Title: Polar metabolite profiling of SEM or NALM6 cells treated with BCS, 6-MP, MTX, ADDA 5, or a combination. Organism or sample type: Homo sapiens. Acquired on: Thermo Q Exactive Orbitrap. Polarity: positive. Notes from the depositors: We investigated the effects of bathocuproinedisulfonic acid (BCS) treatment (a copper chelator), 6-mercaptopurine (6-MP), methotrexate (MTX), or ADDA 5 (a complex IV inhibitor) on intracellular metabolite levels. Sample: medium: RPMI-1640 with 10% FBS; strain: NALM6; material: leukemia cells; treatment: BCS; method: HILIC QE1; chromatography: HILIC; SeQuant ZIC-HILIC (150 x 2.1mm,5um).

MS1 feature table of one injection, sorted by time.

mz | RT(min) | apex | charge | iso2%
389.080 | 10.14 | 3.7e5 | - | -
252.992 | 10.14 | 3.5e5 | - | -
349.087 | 10.14 | 3.3e5 | - | -
346.075 | 10.14 | 6.4e4 | - | -
415.008 | 10.14 | 5.8e4 | - | -
313.066 | 10.16 | 5.8e5 | 1 | -
282.082 | 10.16 | 1.5e5 | - | -
346.124 | 10.19 | 6.5e5 | 1 | -
261.071 | 10.19 | 6.1e5 | - | -
391.098 | 10.19 | 5.0e5 | 1 | -
304.066 | 10.19 | 4.7e5 | - | -
308.097 | 10.19 | 3.9e5 | - | -
229.045 | 10.19 | 2.7e5 | - | -
331.076 | 10.19 | 2.6e5 | - | -
334.076 | 10.19 | 2.2e5 | - | -
366.103 | 10.19 | 1.7e5 | - | -
318.092 | 10.19 | 1.4e5 | - | -
447.018 | 10.19 | 1.2e5 | - | -
406.097 | 10.19 | 1.2e5 | - | -
424.108 | 10.19 | 1.1e5 | - | -
376.098 | 10.19 | 9.9e4 | - | -
452.103 | 10.19 | 9.3e4 | - | -
449.103 | 10.19 | 9.2e4 | - | -
233.085 | 10.19 | 8.2e4 | - | -
305.097 | 10.19 | 7.6e4 | - | -
268.967 | 10.19 | 6.5e4 | - | -
348.055 | 10.19 | 5.9e4 | - | -
442.062 | 10.22 | 3.8e5 | - | -
277.066 | 10.22 | 2.9e5 | - | -
231.011 | 10.22 | 2.8e5 | - | -
403.118 | 10.22 | 2.4e5 | 1 | -
310.076 | 10.22 | 2.0e5 | - | -
274.055 | 10.22 | 1.9e5 | - | -
419.113 | 10.22 | 1.6e5 | - | -
476.033 | 10.22 | 1.0e5 | - | -
222.060 | 10.22 | 9.5e4 | - | -
479.113 | 10.22 | 8.9e4 | - | -
288.071 | 10.22 | 8.5e4 | - | -
441.066 | 10.22 | 8.0e4 | - | -
286.055 | 10.22 | 7.6e4 | - | -
234.097 | 10.22 | 6.2e4 | - | -
255.100 | 10.22 | 5.9e4 | - | -
176.081 | 10.22 | 5.6e4 | - | -
761.586 | 10.22 | 5.6e4 | - | -
584.088 | 10.24 | 1.9e5 | - | -
337.030 | 10.24 | 1.0e5 | - | -
241.066 | 10.24 | 1.0e5 | - | -
537.190 | 10.24 | 8.4e4 | - | -
237.196 | 10.24 | 6.6e4 | - | -
405.009 | 10.27 | 4.1e5 | - | -
303.047 | 10.27 | 2.8e5 | - | -
165.051 | 10.27 | 2.8e5 | - | -
226.055 | 10.27 | 1.8e5 | - | -
200.040 | 10.27 | 1.7e5 | - | -
336.103 | 10.27 | 1.3e5 | - | -
236.123 | 10.27 | 1.1e5 | - | -
333.092 | 10.30 | 4.3e5 | - | -
124.125 | 10.30 | 1.7e5 | - | -
759.975 | 10.30 | 1.3e5 | - | -
316.065 | 10.30 | 1.1e5 | - | -
461.103 | 10.30 | 9.4e4 | - | -
94.045 | 10.30 | 8.4e4 | - | -
284.098 | 10.30 | 8.4e4 | - | -
602.947 | 10.30 | 8.3e4 | - | -
180.050 | 10.30 | 8.0e4 | - | -
163.071 | 10.30 | 6.8e4 | - | -
139.074 | 10.30 | 6.5e4 | - | -
330.336 | 10.30 | 5.9e4 | - | -
423.124 | 10.30 | 5.2e4 | - | -
627.948 | 10.33 | 2.1e5 | - | -
131.053 | 10.33 | 7.0e4 | - | -
589.009 | 10.35 | 4.8e5 | 1 | 20
422.035 | 10.35 | 1.4e5 | - | -
317.061 | 10.35 | 1.2e5 | - | -
563.921 | 10.35 | 9.5e4 | - | -
523.997 | 10.35 | 8.7e4 | - | -
124.069 | 10.35 | 8.2e4 | - | -
272.076 | 10.35 | 6.4e4 | - | -
192.076 | 10.35 | 5.6e4 | - | -
561.921 | 10.38 | 1.5e5 | - | -
212.066 | 10.38 | 1.3e5 | - | -
335.071 | 10.38 | 1.2e5 | - | -
282.132 | 10.38 | 7.1e4 | - | -
313.143 | 10.38 | 5.5e4 | - | -
364.064 | 10.41 | 5.4e5 | - | -
546.998 | 10.41 | 1.3e5 | - | -
105.110 | 10.41 | 1.1e5 | - | -
393.290 | 10.41 | 8.3e4 | - | -
355.097 | 10.41 | 6.9e4 | - | -
415.172 | 10.41 | 6.5e4 | - | -
251.087 | 10.46 | 1.7e5 | - | -
569.009 | 10.46 | 8.0e4 | - | -
788.613 | 10.46 | 6.2e4 | - | -
706.014 | 10.49 | 4.8e5 | 1 | 18
116.034 | 10.49 | 2.2e5 | - | -
308.063 | 10.49 | 1.2e5 | - | -
407.041 | 10.49 | 7.4e4 | - | -
175.071 | 10.49 | 6.5e4 | - | -
88.039 | 10.51 | 4.2e5 | - | -
441.079 | 10.51 | 3.0e5 | - | -
391.043 | 10.51 | 2.0e5 | - | -
353.093 | 10.51 | 1.9e5 | - | -
74.023 | 10.51 | 1.3e5 | - | -
375.063 | 10.51 | 1.2e5 | - | -
335.057 | 10.51 | 1.0e5 | - | -
112.087 | 10.51 | 8.9e4 | - | -
352.320 | 10.51 | 8.7e4 | - | -
200.066 | 10.51 | 8.1e4 | - | -
281.098 | 10.51 | 7.9e4 | - | -
160.096 | 10.51 | 6.0e4 | - | -
164.055 | 10.51 | 5.3e4 | - | -
529.986 | 10.54 | 3.8e5 | - | -
551.952 | 10.54 | 3.3e5 | - | -
152.056 | 10.54 | 3.0e5 | - | -
178.072 | 10.54 | 3.0e5 | - | -
429.039 | 10.54 | 1.7e5 | - | -
746.097 | 10.54 | 1.4e5 | - | -
450.018 | 10.54 | 1.4e5 | - | -
131.045 | 10.54 | 1.1e5 | - | -
137.059 | 10.54 | 1.0e5 | - | -
215.006 | 10.54 | 9.8e4 | - | -
243.073 | 10.54 | 8.0e4 | - | -
145.060 | 10.54 | 7.5e4 | - | -
265.066 | 10.54 | 7.4e4 | - | -
333.057 | 10.54 | 7.0e4 | - | -
119.081 | 10.54 | 6.1e4 | - | -
309.226 | 10.54 | 5.8e4 | - | -
97.076 | 10.57 | 6.4e4 | - | -
247.055 | 10.59 | 4.3e5 | - | -
283.018 | 10.59 | 8.6e4 | - | -
261.036 | 10.59 | 5.9e4 | - | -
507.259 | 10.59 | 5.2e4 | - | -
113.042 | 10.59 | 5.1e4 | - | -
124.050 | 10.62 | 2.2e5 | - | -
221.014 | 10.62 | 1.3e5 | - | -
307.065 | 10.62 | 8.7e4 | - | -
143.039 | 10.62 | 7.9e4 | - | -
171.040 | 10.62 | 7.2e4 | - | -
483.084 | 10.62 | 7.1e4 | - | -
151.096 | 10.62 | 6.7e4 | - | -
270.148 | 10.62 | 6.2e4 | - | -
214.180 | 10.62 | 5.9e4 | - | -
396.998 | 10.62 | 5.7e4 | - | -
158.117 | 10.62 | 5.6e4 | - | -
334.087 | 10.62 | 5.2e4 | - | -
360.113 | 10.65 | 9.3e4 | - | -
470.113 | 10.65 | 6.6e4 | - | -
312.125 | 10.65 | 6.4e4 | - | -
154.097 | 10.68 | 7.7e4 | - | -
206.113 | 10.70 | 2.1e5 | - | -
470.080 | 10.70 | 2.0e5 | - | -
365.068 | 10.70 | 1.8e5 | - | -
452.246 | 10.70 | 1.0e5 | - | -
425.084 | 10.70 | 7.7e4 | - | -
522.251 | 10.70 | 7.2e4 | - | -
305.141 | 10.70 | 6.3e4 | - | -
113.034 | 10.70 | 5.8e4 | - | -
190.034 | 10.73 | 3.0e5 | - | -
230.027 | 10.73 | 2.1e5 | - | -
370.097 | 10.73 | 1.2e5 | - | -
231.061 | 10.73 | 1.1e5 | - | -
170.081 | 10.73 | 5.9e4 | - | -
162.039 | 10.73 | 4.6e4 | - | -
277.102 | 10.76 | 6.6e5 | 1 | -
229.045 | 10.76 | 5.7e5 | - | -
451.119 | 10.76 | 4.9e5 | 1 | -
181.008 | 10.76 | 4.0e5 | - | -
124.049 | 10.76 | 2.5e5 | - | -
189.050 | 10.76 | 1.8e5 | - | -
251.027 | 10.76 | 1.4e5 | - | -
183.040 | 10.76 | 9.4e4 | - | -
330.029 | 10.76 | 7.0e4 | - | -
246.001 | 10.76 | 7.0e4 | - | -
165.029 | 10.76 | 6.3e4 | - | -
161.050 | 10.76 | 6.2e4 | - | -
305.097 | 10.76 | 6.2e4 | - | -
379.098 | 10.76 | 5.4e4 | - | -
100.076 | 10.76 | 4.6e4 | - | -
290.145 | 10.78 | 1.1e5 | - | -
351.103 | 10.78 | 1.0e5 | - | -
161.082 | 10.78 | 9.0e4 | - | -
617.947 | 10.78 | 8.3e4 | - | -
482.996 | 10.78 | 6.6e4 | - | -
361.087 | 10.81 | 9.2e4 | - | -
128.070 | 10.81 | 7.2e4 | - | -
102.066 | 10.81 | 5.7e4 | - | -
469.129 | 10.84 | 1.0e5 | - | -
484.276 | 10.84 | 1.0e5 | - | -
434.092 | 10.84 | 9.8e4 | - | -
144.076 | 10.84 | 6.7e4 | - | -
177.087 | 10.84 | 6.5e4 | - | -
507.259 | 10.84 | 6.3e4 | - | -
329.045 | 10.84 | 6.2e4 | - | -
225.071 | 10.86 | 2.1e5 | - | -
410.092 | 10.86 | 6.5e4 | - | -
206.077 | 10.86 | 6.4e4 | - | -
131.053 | 10.86 | 6.1e4 | - | -
196.982 | 10.86 | 5.7e4 | - | -
242.641 | 10.89 | 3.1e5 | 2 | -
88.112 | 10.89 | 1.2e5 | - | -
